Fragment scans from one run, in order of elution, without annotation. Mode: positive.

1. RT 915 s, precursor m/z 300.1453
154.985, 15.4
199.073, 26.1
225.239, 10.9
241.991, 17.8
254.214, 9.3
258.175, 10.3
265.072, 29.6
272.308, 18.8
282.355, 56.2
283.295, 100.0

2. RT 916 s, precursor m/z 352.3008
172.125, 24.8
173.167, 23.7
205.131, 42.0
218.235, 95.8
219.138, 87.6
220.149, 36.2
228.155, 41.6
247.202, 24.8
334.386, 100.0
335.345, 78.9

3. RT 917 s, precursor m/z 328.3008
262.291, 0.5
328.301, 100.0

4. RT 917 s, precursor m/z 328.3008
117.109, 34.3
170.157, 25.9
236.217, 23.5
247.991, 28.9
284.293, 26.3
292.980, 49.2
300.341, 46.2
310.252, 95.6
311.223, 100.0
311.886, 29.3

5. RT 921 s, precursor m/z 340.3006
339.289, 13.6
339.344, 2.0
340.113, 0.6
340.176, 0.5
340.211, 3.9
340.301, 100.0
340.354, 3.5
340.398, 0.6

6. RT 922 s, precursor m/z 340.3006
95.112, 13.3
135.007, 15.6
265.253, 10.2
280.309, 14.1
298.125, 11.1
304.222, 65.0
305.261, 9.0
308.153, 10.0
322.308, 100.0
323.306, 68.1

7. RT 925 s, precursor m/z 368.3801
284.282, 31.3
285.253, 100.0
286.237, 13.1

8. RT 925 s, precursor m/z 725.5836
183.984, 27.0
411.397, 18.1
420.254, 18.8
547.558, 100.0
569.430, 55.5
602.471, 41.3
627.681, 37.8
666.343, 95.0
710.635, 20.3
722.276, 28.0

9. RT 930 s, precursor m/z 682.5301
184.074, 100.0
185.078, 28.1
186.078, 12.8

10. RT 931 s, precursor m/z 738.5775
183.980, 100.0
185.009, 33.3
186.046, 8.6
421.302, 4.9
424.279, 15.0
480.428, 6.3
553.441, 7.0
659.506, 16.2
679.490, 11.5
720.691, 11.9

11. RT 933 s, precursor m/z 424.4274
105.020, 7.2
158.084, 100.0
225.159, 27.4
301.114, 85.0
329.274, 8.5
406.414, 5.9
407.362, 14.2

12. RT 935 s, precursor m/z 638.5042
184.074, 100.0
185.078, 30.4
186.079, 14.9

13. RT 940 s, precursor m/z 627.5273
269.191, 5.3
270.216, 6.6
339.292, 64.9
340.301, 100.0
341.294, 50.0

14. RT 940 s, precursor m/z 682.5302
184.074, 100.0
185.078, 30.1
186.078, 13.8

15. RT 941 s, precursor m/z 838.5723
184.017, 19.8
207.043, 7.6
257.981, 100.0
540.089, 8.4
581.486, 83.3
582.555, 12.4
624.298, 7.2
702.496, 8.9
737.373, 18.9
780.590, 19.0

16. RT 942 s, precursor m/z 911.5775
285.008, 16.2
300.368, 10.3
576.647, 10.9
649.484, 26.8
650.611, 33.4
651.503, 100.0
840.368, 8.7
853.108, 9.7
885.022, 16.3
894.505, 11.4

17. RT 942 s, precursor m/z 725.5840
184.046, 100.0
185.117, 14.6
282.258, 15.1
584.566, 8.0
591.519, 8.9
602.472, 9.3
707.645, 20.0
708.457, 11.7
713.445, 24.1
721.096, 13.5

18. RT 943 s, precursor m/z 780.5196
102.055, 32.0
184.074, 90.7
185.077, 6.1
227.202, 86.6
255.233, 100.0
283.263, 7.9
507.457, 7.9
581.492, 22.5
599.496, 4.4
780.521, 7.1

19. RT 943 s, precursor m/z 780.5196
183.949, 32.1
227.107, 61.0
255.133, 93.1
283.215, 10.8
489.567, 9.7
507.467, 16.2
581.559, 100.0
599.567, 9.7
679.491, 21.8
762.520, 10.5

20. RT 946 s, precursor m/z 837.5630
475.923, 18.0
549.467, 17.8
581.382, 45.8
623.527, 53.3
652.578, 100.0
695.840, 72.2
738.285, 30.7
739.616, 19.9
750.565, 29.3
819.858, 31.7

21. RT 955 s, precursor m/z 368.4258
199.967, 1.2
368.426, 100.0

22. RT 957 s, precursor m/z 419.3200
102.954, 9.1
120.957, 50.9
125.088, 8.3
139.077, 5.4
148.967, 100.0
153.168, 8.6
167.025, 9.5
251.190, 15.4
372.124, 8.0
373.167, 77.4

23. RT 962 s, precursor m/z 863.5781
408.227, 43.4
507.325, 37.7
524.330, 34.3
581.243, 72.1
607.177, 34.5
678.681, 38.8
734.599, 30.9
827.545, 33.6
845.667, 100.0
863.585, 38.7

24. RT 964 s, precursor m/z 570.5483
121.022, 4.9
123.050, 5.4
135.044, 11.6
149.063, 6.1
207.132, 5.2
225.112, 50.8
254.221, 23.9
272.249, 100.0
328.297, 14.8
496.485, 13.2

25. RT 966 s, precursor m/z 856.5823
183.997, 64.1
185.008, 19.3
258.024, 38.9
282.942, 5.9
284.045, 7.0
284.951, 6.2
572.604, 7.1
599.449, 100.0
600.473, 14.1
755.370, 24.9

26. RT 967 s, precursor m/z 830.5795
184.092, 40.6
222.089, 17.1
470.296, 8.4
524.455, 8.7
541.336, 10.7
570.671, 100.0
599.648, 22.1
600.599, 50.5
713.640, 19.8
812.823, 10.2

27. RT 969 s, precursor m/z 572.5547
135.091, 11.7
225.127, 50.6
226.142, 43.2
254.221, 21.4
255.253, 22.9
272.229, 81.9
273.204, 100.0
274.282, 22.7
329.377, 16.3
497.538, 16.8

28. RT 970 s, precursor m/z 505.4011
173.021, 25.7
338.372, 100.0
339.243, 29.4
371.209, 35.0
447.432, 54.7
486.686, 39.9
487.499, 73.5
488.512, 47.5
496.293, 67.3
496.951, 79.9

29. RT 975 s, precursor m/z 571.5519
135.059, 9.7
225.215, 42.4
226.197, 16.4
254.307, 22.8
255.319, 8.6
272.279, 100.0
273.300, 39.8
328.287, 13.8
496.526, 7.3
497.550, 11.5

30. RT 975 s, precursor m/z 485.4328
245.215, 11.6
285.025, 12.2
318.377, 100.0
319.286, 16.7
350.262, 18.8
365.372, 23.6
425.019, 17.3
426.787, 11.1
453.850, 14.8
467.366, 63.9

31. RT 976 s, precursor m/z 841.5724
227.933, 66.4
539.517, 22.8
546.280, 25.0
563.520, 66.7
596.617, 100.0
651.737, 29.0
729.526, 25.2
799.590, 22.3
824.378, 38.3
829.665, 55.1

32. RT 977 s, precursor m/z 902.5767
313.162, 38.3
608.265, 31.4
613.500, 31.9
627.539, 43.7
630.306, 33.3
633.531, 32.9
745.623, 44.8
820.318, 45.1
843.622, 73.9
902.583, 100.0

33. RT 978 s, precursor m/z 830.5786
184.041, 100.0
184.995, 11.4
470.399, 10.4
570.537, 16.0
577.548, 40.1
588.196, 11.6
627.488, 11.3
704.582, 16.1
787.399, 22.4
812.602, 24.1

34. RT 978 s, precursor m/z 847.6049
221.943, 32.6
266.101, 21.0
649.422, 38.7
663.589, 28.1
736.488, 24.8
747.626, 84.6
789.530, 64.6
816.523, 40.7
830.769, 100.0
831.598, 22.2

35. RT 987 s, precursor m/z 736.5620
183.996, 8.6
283.164, 5.2
570.600, 14.5
571.592, 7.5
595.501, 100.0
678.597, 19.5
679.560, 5.2
692.963, 7.2

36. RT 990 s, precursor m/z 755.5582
184.074, 100.0
185.078, 12.7
186.079, 9.0
273.301, 6.4
570.547, 6.8
571.552, 77.1
641.661, 4.4

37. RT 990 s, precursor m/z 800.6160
184.029, 13.9
230.945, 41.3
478.431, 5.9
496.318, 37.8
570.601, 79.7
571.570, 100.0
627.535, 5.8
741.407, 75.1
782.576, 5.9
783.446, 5.8

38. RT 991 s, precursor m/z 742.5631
183.969, 100.0
270.320, 5.0
415.992, 4.8
453.189, 4.7
557.402, 6.6
570.548, 79.3
601.557, 5.5
618.579, 8.8
684.630, 5.8
724.786, 4.9

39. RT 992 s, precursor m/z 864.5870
240.092, 8.2
258.058, 87.2
324.353, 21.6
566.573, 4.3
607.389, 100.0
743.297, 5.6
763.573, 15.4
765.552, 4.2
805.534, 4.6
806.480, 10.9

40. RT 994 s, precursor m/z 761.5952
184.110, 15.4
547.319, 10.9
570.685, 11.1
571.701, 11.2
575.393, 27.4
576.555, 100.0
620.575, 33.4
726.721, 8.3
744.446, 10.7
753.657, 9.9

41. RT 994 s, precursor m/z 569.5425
121.051, 7.0
135.098, 22.1
151.161, 9.7
225.177, 61.2
253.282, 20.3
254.238, 8.0
271.231, 100.0
272.282, 37.6
327.263, 20.2
495.576, 18.9

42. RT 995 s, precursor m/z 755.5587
184.074, 100.0
185.078, 11.0
570.549, 35.4

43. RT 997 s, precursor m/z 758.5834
184.092, 4.7
281.091, 4.8
503.096, 4.9
570.660, 7.1
571.588, 32.2
572.532, 27.8
573.602, 100.0
639.110, 4.9
699.421, 21.8

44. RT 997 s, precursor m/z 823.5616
557.269, 22.6
563.543, 22.5
637.830, 35.4
638.588, 100.0
644.622, 20.4
725.582, 18.4
756.880, 25.7
761.335, 24.8
764.672, 42.1
806.649, 35.2

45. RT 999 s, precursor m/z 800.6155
184.047, 17.5
230.995, 44.5
570.545, 48.9
571.639, 100.0
601.583, 18.3
617.519, 22.0
627.538, 19.7
713.068, 24.8
741.551, 89.4
782.507, 15.0

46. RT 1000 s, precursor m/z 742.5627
184.073, 100.0
426.446, 5.6
569.771, 6.2
570.535, 31.0
571.495, 12.8
601.581, 17.1
618.753, 6.2
683.463, 12.7
684.684, 5.1

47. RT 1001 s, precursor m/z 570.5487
135.023, 10.4
225.187, 49.1
226.160, 14.8
254.241, 22.7
272.252, 100.0
273.275, 42.5
328.290, 14.5
496.546, 9.7
497.560, 9.0
570.544, 45.6

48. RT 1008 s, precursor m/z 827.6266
257.983, 46.5
522.549, 4.9
570.547, 100.0
571.620, 27.5
643.600, 7.8
644.623, 6.1
726.680, 20.2
733.578, 4.7
767.504, 62.7
768.559, 76.0

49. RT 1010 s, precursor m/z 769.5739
184.111, 15.0
361.276, 20.1
584.661, 100.0
613.518, 14.6
627.340, 10.1
645.596, 33.8
648.496, 21.6
664.078, 13.8
710.814, 10.9
751.550, 13.5

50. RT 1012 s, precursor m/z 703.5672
184.046, 100.0
185.018, 30.3
186.032, 12.3
685.595, 14.0

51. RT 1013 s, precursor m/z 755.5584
184.074, 100.0
185.078, 12.7
570.550, 10.9

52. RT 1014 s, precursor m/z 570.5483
123.024, 6.1
134.994, 12.0
149.119, 7.6
151.131, 5.4
225.120, 62.5
254.217, 28.0
272.241, 100.0
328.315, 17.4
371.205, 7.4
496.493, 12.1

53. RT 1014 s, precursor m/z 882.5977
184.091, 33.9
185.042, 18.4
258.136, 27.1
305.192, 5.4
625.656, 100.0
626.610, 19.4
639.607, 6.4
780.978, 17.3
781.663, 26.8
823.920, 10.8

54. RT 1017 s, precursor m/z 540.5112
255.266, 10.6
295.223, 7.7
327.240, 100.0
373.380, 8.8
375.370, 15.0
419.512, 4.2
482.655, 26.6
495.550, 15.0
522.665, 25.4
523.454, 70.5

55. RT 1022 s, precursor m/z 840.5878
257.976, 73.4
324.269, 18.3
361.204, 5.9
450.346, 16.7
476.397, 13.0
583.487, 100.0
584.543, 7.4
738.949, 6.0
739.640, 16.1
808.419, 14.0

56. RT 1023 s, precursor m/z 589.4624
151.186, 5.4
265.271, 8.0
313.247, 13.8
321.335, 6.0
325.342, 12.6
339.308, 29.0
341.374, 6.1
353.328, 9.9
531.379, 100.0
572.256, 43.9

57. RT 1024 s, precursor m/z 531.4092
111.084, 7.1
185.234, 4.2
273.180, 38.6
291.139, 31.2
345.202, 100.0
513.320, 33.3

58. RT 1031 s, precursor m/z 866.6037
258.071, 63.4
307.327, 6.0
324.290, 4.9
350.265, 5.0
387.411, 4.5
600.398, 5.2
609.650, 100.0
764.685, 7.3
765.701, 26.9
808.737, 5.8

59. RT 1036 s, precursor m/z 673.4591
148.084, 27.9
459.364, 67.5
460.273, 100.0
520.263, 28.1
574.194, 38.6
575.329, 54.7
613.690, 49.8
654.118, 29.9
655.141, 78.1
655.974, 75.1

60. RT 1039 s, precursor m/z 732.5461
184.004, 100.0
184.993, 27.2
186.021, 12.5

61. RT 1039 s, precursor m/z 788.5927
184.013, 72.1
367.156, 20.4
503.469, 19.3
602.954, 44.4
603.691, 100.0
647.555, 86.3
730.628, 43.9
770.633, 27.3
771.551, 28.5
788.598, 20.9

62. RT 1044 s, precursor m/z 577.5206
123.060, 21.4
135.013, 27.4
219.202, 23.8
237.132, 81.1
239.123, 40.6
247.142, 23.9
265.183, 100.0
267.199, 38.6
321.271, 25.6
503.457, 31.0

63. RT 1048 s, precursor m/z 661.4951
323.194, 12.0
331.243, 10.3
431.149, 16.0
494.493, 10.6
502.970, 7.2
535.237, 88.9
556.704, 8.0
557.458, 100.0
608.699, 10.4
643.548, 25.9

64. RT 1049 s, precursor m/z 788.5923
184.000, 20.0
603.551, 100.0
647.443, 62.2
730.503, 6.5

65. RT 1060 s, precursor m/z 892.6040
315.119, 4.4
316.060, 78.0
577.527, 100.0
578.544, 6.4
626.132, 5.7
745.292, 4.0
806.851, 5.3
874.656, 7.1
875.650, 10.3

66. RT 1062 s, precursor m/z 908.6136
184.131, 11.5
258.017, 31.8
625.582, 6.2
651.493, 100.0
652.585, 17.3
807.527, 45.8

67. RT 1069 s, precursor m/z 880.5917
184.024, 100.0
478.313, 5.8
605.605, 4.8
606.749, 11.6
653.669, 4.2
749.838, 4.2
793.597, 4.3
820.705, 10.4
821.674, 6.9
849.535, 4.2

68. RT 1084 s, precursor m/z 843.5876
504.312, 24.4
514.397, 42.3
561.251, 28.8
591.689, 100.0
658.639, 47.2
665.263, 46.8
670.771, 71.0
767.639, 23.7
800.440, 93.8
830.656, 73.2

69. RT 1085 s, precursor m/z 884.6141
257.926, 38.1
280.060, 5.0
627.498, 100.0
628.596, 21.0
783.571, 21.3

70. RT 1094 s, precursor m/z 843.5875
476.524, 31.0
591.653, 42.9
624.294, 30.4
629.552, 100.0
749.685, 44.9
751.261, 38.0
767.568, 34.4
783.582, 31.8
804.704, 53.4
825.734, 38.7

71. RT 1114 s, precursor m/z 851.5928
184.110, 19.6
372.245, 22.6
478.355, 32.8
550.677, 30.7
652.921, 21.0
666.745, 100.0
688.016, 31.9
764.614, 53.2
829.802, 20.8
833.715, 36.0

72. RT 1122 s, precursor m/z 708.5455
184.074, 100.0
185.078, 26.6
186.078, 11.2

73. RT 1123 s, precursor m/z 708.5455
184.016, 100.0
185.025, 32.5
185.992, 11.6

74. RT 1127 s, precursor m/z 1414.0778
706.516, 58.9
707.549, 100.0
708.552, 53.0
720.553, 8.3
721.555, 14.0
722.547, 8.7
890.507, 6.2
891.565, 5.4
1355.085, 6.1

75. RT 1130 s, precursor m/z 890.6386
534.471, 5.7
551.513, 5.0
691.497, 7.9
705.736, 26.3
706.833, 15.3
707.548, 100.0
708.773, 5.0
832.793, 7.0
858.656, 11.1

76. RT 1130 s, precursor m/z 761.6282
184.118, 64.8
185.065, 47.1
255.214, 49.5
281.959, 35.0
428.836, 40.5
500.402, 42.4
503.344, 78.6
576.554, 100.0
702.616, 44.5
732.598, 35.2

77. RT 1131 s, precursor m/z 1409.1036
703.535, 66.7
704.554, 11.7
705.659, 18.9
706.548, 84.6
717.515, 5.1
720.644, 7.7
886.539, 6.1
887.725, 7.8
888.811, 26.8
889.602, 100.0

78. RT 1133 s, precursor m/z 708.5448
184.074, 100.0
185.078, 25.6
186.079, 12.5

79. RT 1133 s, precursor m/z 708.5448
183.952, 100.0
184.989, 30.7
185.988, 14.5

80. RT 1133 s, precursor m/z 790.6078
183.949, 81.9
262.273, 5.7
524.270, 15.4
605.516, 13.7
610.538, 11.7
649.464, 100.0
732.547, 13.6

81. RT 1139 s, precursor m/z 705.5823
184.074, 100.0
185.078, 26.8
186.079, 12.1

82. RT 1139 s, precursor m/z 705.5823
184.045, 100.0
185.023, 38.1
186.122, 15.0
687.597, 17.9

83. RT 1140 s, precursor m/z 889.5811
341.287, 26.0
405.263, 7.3
521.427, 9.1
582.957, 12.8
629.610, 100.0
647.493, 8.9
706.547, 12.2
709.329, 17.3
791.893, 11.8
871.811, 15.4

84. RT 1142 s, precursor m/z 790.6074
184.077, 100.0
524.297, 9.7
605.721, 4.5
649.651, 36.9
732.626, 49.3

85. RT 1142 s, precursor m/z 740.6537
184.074, 100.0
185.078, 25.2
186.078, 10.4

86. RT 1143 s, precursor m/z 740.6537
184.024, 100.0
185.017, 28.5
186.023, 10.2
722.680, 15.5

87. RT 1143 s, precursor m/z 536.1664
149.045, 43.5
167.056, 18.4
221.085, 8.3
223.065, 9.9
239.096, 7.3
281.052, 42.7
299.063, 100.0
344.978, 18.9
359.030, 16.1
415.038, 46.1

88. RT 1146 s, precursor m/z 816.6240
184.036, 12.2
629.584, 16.2
630.698, 8.8
631.569, 64.4
675.556, 33.8
757.757, 14.9
758.550, 100.0
799.600, 5.1

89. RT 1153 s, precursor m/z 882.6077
480.383, 15.1
544.879, 8.1
600.402, 15.7
625.303, 7.2
626.422, 5.5
763.606, 13.2
769.601, 15.9
800.672, 10.7
822.552, 100.0
823.390, 5.7

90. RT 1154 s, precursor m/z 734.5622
184.033, 100.0
185.039, 28.6
186.018, 10.6

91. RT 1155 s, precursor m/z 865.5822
478.586, 14.7
479.436, 28.1
526.397, 21.8
527.418, 18.6
605.726, 17.0
680.719, 37.9
733.627, 45.2
734.603, 100.0
805.651, 18.7
847.788, 9.9

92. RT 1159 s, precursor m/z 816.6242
183.992, 47.7
478.491, 7.4
526.336, 6.8
629.432, 17.5
630.536, 20.7
631.624, 98.8
675.542, 100.0
756.466, 14.4
757.509, 37.5
758.524, 76.7

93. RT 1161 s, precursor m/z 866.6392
184.138, 48.6
185.123, 6.3
680.737, 11.7
681.949, 43.1
682.796, 100.0
726.674, 11.0
737.102, 9.2
746.518, 12.9
808.679, 26.5
809.735, 17.4

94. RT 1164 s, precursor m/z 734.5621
184.017, 100.0
185.004, 27.9
186.020, 12.5

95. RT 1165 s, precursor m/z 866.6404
184.158, 9.4
341.350, 9.3
520.349, 10.5
644.822, 13.5
681.678, 100.0
735.588, 25.4
777.614, 13.2
779.559, 10.8
808.700, 27.4
848.806, 7.5

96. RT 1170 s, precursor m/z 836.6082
183.992, 100.0
185.013, 22.9
185.999, 10.6

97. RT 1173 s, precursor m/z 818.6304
184.033, 100.0
631.653, 10.8
632.704, 6.2
633.725, 43.3
635.600, 4.4
640.799, 6.0
677.558, 37.9
759.632, 11.4
760.650, 13.6
800.732, 5.2

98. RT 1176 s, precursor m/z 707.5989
184.074, 100.0
185.078, 27.3
186.079, 11.4

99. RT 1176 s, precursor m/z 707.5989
183.976, 100.0
184.996, 37.9
186.009, 15.3
689.558, 8.5

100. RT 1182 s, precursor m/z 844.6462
184.077, 28.0
185.050, 7.0
557.668, 8.0
559.242, 5.2
659.562, 7.2
661.614, 12.1
701.639, 7.7
703.523, 100.0
784.512, 19.0
785.472, 40.4

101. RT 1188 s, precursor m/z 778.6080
95.086, 8.5
184.074, 100.0
262.255, 10.0
605.552, 27.0
637.520, 38.1

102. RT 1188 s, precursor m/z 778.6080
605.517, 100.0
637.527, 58.1
720.498, 13.0

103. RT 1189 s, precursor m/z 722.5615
184.074, 100.0
185.078, 27.4
186.078, 11.5

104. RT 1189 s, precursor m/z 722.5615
184.027, 100.0
185.018, 32.8
185.995, 12.5

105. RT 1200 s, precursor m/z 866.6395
502.483, 10.8
681.566, 100.0
682.584, 7.3
749.513, 16.7
768.727, 7.7
805.520, 7.4
806.597, 14.8
807.811, 4.6
834.569, 6.1
848.726, 6.0

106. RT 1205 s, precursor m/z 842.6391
183.979, 17.4
579.234, 5.9
657.559, 45.0
701.580, 100.0
744.841, 6.7
782.802, 11.6
783.600, 55.2
784.547, 5.7
825.259, 5.6

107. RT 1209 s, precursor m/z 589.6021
251.143, 5.0
279.245, 6.1
290.292, 11.5
307.369, 9.4
333.356, 6.9
345.382, 4.8
421.944, 5.0
459.410, 20.8
513.529, 25.6
531.502, 100.0

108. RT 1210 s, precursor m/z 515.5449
259.313, 9.4
260.317, 12.2
271.313, 69.7
272.317, 100.0
273.320, 27.3
289.324, 27.3
290.327, 40.4
291.330, 7.9
496.531, 8.2
515.545, 9.0

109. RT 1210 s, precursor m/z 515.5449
289.343, 6.7
290.356, 8.5
496.828, 100.0

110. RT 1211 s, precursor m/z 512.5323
258.307, 10.5
270.307, 100.0
288.318, 22.1
512.532, 10.0

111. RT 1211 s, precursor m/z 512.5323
242.289, 5.5
288.326, 14.6
482.582, 19.8
494.510, 100.0

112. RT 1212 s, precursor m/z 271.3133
113.085, 28.0
130.166, 26.3
136.175, 16.6
156.117, 19.1
158.206, 60.3
209.251, 32.9
212.046, 15.6
226.099, 44.8
243.150, 85.0
254.259, 100.0

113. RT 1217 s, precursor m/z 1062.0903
421.307, 21.4
453.357, 41.2
498.498, 20.9
499.326, 100.0
836.831, 35.4
962.877, 27.9
1053.874, 43.6

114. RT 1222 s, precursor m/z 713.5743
570.614, 10.7
571.742, 17.0
572.640, 100.0

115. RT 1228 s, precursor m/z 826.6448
554.324, 7.0
603.632, 5.3
627.443, 4.7
641.549, 15.7
766.880, 20.2
767.947, 13.6
768.661, 100.0
783.856, 7.4
794.375, 6.5
808.605, 11.7

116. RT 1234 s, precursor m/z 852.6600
464.562, 32.5
552.541, 28.4
627.465, 30.0
629.619, 48.1
667.456, 41.5
711.576, 32.1
735.543, 100.0
773.510, 25.7
793.569, 43.8
794.554, 37.6

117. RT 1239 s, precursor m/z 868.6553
245.175, 8.1
428.476, 13.6
683.665, 100.0
727.730, 16.5
768.564, 11.1
809.868, 7.8
810.591, 10.2
836.565, 11.3
842.203, 13.9
868.643, 27.7

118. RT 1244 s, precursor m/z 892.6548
354.001, 5.3
399.336, 7.4
485.402, 4.3
504.452, 4.4
650.940, 7.5
707.841, 5.3
756.501, 6.3
761.656, 5.1
833.372, 11.0
834.630, 100.0

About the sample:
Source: Homo sapiens
Acquired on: LTQ Orbitrap Velos
Study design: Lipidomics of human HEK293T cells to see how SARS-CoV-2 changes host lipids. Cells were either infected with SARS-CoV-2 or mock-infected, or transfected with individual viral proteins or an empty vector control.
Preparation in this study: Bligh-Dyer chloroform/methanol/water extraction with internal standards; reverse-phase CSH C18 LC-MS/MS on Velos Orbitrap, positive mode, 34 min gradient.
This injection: strain: HEK293T-ACE2; treatment: mock infection; material: cells
Dataset: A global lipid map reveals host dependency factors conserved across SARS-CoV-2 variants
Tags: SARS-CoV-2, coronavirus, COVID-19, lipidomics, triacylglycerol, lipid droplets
